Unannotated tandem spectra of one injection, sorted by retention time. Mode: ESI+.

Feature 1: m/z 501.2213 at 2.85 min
strong (>30%): 262.099 263.101
medium (5-30%): 192.952 219.008 222.075 224.154 237.043 239.045 261.073 267.046 276.035 281.044 282.152 324.167

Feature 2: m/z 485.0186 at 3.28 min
strong (>30%): 308.985
medium (5-30%): 99.036 106.051 110.047 154.970 173.031 178.057 229.071 233.042 242.048 268.080 286.984 309.985 311.020

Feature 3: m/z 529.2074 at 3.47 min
strong (>30%): 244.196 321.120 322.123
medium (5-30%): 110.886 239.052 248.096 275.134 277.127 304.112 305.123 338.150 369.078 438.748 484.193

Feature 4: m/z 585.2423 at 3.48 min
strong (>30%): 304.111 305.115
medium (5-30%): 121.070 163.062 207.058 209.047 244.087 244.198 245.088 247.135 286.104 296.193 302.055 434.110

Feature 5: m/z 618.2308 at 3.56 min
strong (>30%): 304.112 336.137
medium (5-30%): 168.026 207.056 244.085 295.824 304.157 305.116 337.103 338.151 410.052 427.183 434.971 500.155

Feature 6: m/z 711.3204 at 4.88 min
strong (>30%): 711.322
medium (5-30%): 96.910 133.088 146.049 169.183 183.110 238.167 243.089 251.148 349.224 407.230 437.159 468.073 549.273

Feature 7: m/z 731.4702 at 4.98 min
strong (>30%): 377.227 378.231
medium (5-30%): 337.103 375.210 376.210
weak (<5%): 119.070 181.116 314.339 350.918 352.167 375.249 379.201 379.239 393.202

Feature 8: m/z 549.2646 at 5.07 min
strong (>30%): 549.263
medium (5-30%): 91.027 117.022 163.067 165.078 178.041 180.055 201.029 262.237 291.090 358.121 359.121 429.041 478.139

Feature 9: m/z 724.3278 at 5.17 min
strong (>30%): 427.060 445.072
medium (5-30%): 131.080 283.015 341.692 348.995 365.232 387.165 420.386 421.250 428.061 446.074 706.983 724.323

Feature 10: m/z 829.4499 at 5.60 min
strong (>30%): 415.245 437.192
medium (5-30%): 119.072 357.200 373.374 379.186 399.204 413.234 414.233 416.242 417.252 438.194 438.286 439.200

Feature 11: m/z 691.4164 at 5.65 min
strong (>30%): 357.200
medium (5-30%): 108.048 191.037 253.988 262.247 355.186 358.208 359.184 359.213 360.176 360.217 361.226 375.204 379.184

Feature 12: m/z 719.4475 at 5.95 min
strong (>30%): 359.216 381.202 383.216
medium (5-30%): 349.272 360.221 382.203 384.218 385.234
weak (<5%): 201.045 331.257 362.234 387.201 401.223 403.240

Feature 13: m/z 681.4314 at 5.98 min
strong (>30%): 343.184 345.202 359.215 360.220
medium (5-30%): 183.103 225.160 283.070 344.189 346.203 357.208 385.217 439.122 448.688 678.362

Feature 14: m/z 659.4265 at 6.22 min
strong (>30%): 341.207 342.211
medium (5-30%): 323.195 339.191
weak (<5%): 315.190 324.200 337.102 338.106 340.190 343.184 343.214 344.190 359.210 363.185

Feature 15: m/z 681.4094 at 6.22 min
strong (>30%): 363.188 364.191 385.233 387.243
medium (5-30%): 341.205 342.210 359.218 361.232 363.247 365.132 386.235 388.248 389.262 390.261

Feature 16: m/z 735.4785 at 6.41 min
strong (>30%): 371.217
medium (5-30%): 372.221 387.247
weak (<5%): 193.076 371.159 372.172 373.168 373.228 387.213 388.252 389.227 409.242 421.232 633.280

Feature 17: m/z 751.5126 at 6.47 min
strong (>30%): 387.249
medium (5-30%): 371.215 387.301 388.252 389.255
weak (<5%): 207.092 305.068 372.222 373.233 383.214 390.252 403.225 405.243 409.227

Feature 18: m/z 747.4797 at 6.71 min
strong (>30%): 373.232 397.231 398.238
medium (5-30%): 147.031 369.206 372.217 374.235 375.247 395.221 399.215 399.242 437.233 493.019 691.322

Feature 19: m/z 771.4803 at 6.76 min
strong (>30%): 397.233
medium (5-30%): 373.232 397.299 398.237 399.241 403.233
weak (<5%): 96.910 117.076 247.122 358.051 364.220 387.217 419.271 423.259

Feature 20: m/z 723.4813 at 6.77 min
strong (>30%): 373.233
medium (5-30%): 350.903 374.238 375.239 397.231
weak (<5%): 187.085 235.164 329.006 351.249 365.044 377.253 397.308 398.240 399.251

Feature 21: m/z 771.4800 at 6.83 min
strong (>30%): 397.230 398.237
medium (5-30%): 129.059 219.089 256.815 270.095 373.225 398.303 399.247 419.188 422.785 477.115 484.270 535.267

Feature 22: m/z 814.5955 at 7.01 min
strong (>30%): 466.327
medium (5-30%): 155.001 294.307 312.320 313.328 349.267 371.179 392.288 448.320 449.320 463.280 467.334 468.333 488.306

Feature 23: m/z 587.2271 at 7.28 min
strong (>30%): 587.228
medium (5-30%): 103.040 194.013 257.063 340.296 381.233 400.130 455.219 482.206 483.219 484.217 500.215 514.189 543.232

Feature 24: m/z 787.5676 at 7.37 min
strong (>30%): 532.372 533.376
medium (5-30%): 104.094 279.114 363.109 441.266 465.106 473.297 474.292 474.408 481.289 510.390 590.358 687.478

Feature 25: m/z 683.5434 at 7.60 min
strong (>30%): 353.262
medium (5-30%): 195.095 237.021 242.280 266.056 283.837 337.103 351.171 353.148 354.265 385.201 429.289 554.261 647.217

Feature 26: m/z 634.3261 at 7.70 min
strong (>30%): 181.018 240.096 258.101 520.374 521.382
medium (5-30%): 86.083 104.095 139.008 198.856 339.249 373.209 373.265 552.404 602.297

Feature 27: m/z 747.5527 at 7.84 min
strong (>30%): 385.269
medium (5-30%): 137.046 184.069 325.218 367.772 370.744 372.739 386.273 387.282 427.732 428.699 432.695 666.506 687.483

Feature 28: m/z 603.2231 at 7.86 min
strong (>30%): 498.203 499.211 500.216 527.205 603.221
medium (5-30%): 444.220 501.227 525.196 527.300 528.212 529.186 543.206 544.201 546.247

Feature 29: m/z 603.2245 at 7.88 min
strong (>30%): 498.205 499.211 500.216 527.206 528.210 603.224
medium (5-30%): 444.228 483.220 516.213 520.208 526.194 529.190 543.201 544.213

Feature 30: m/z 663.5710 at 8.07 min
strong (>30%): 663.571
medium (5-30%): 105.024 123.071 189.056 219.028 339.281 345.262 346.258 349.214 349.259 351.226 363.225 401.220 558.489

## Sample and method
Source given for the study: Porites
Instrument: maXis
Run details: method: maXis QTOF
Project: Coral Interface Metabolomics
Repository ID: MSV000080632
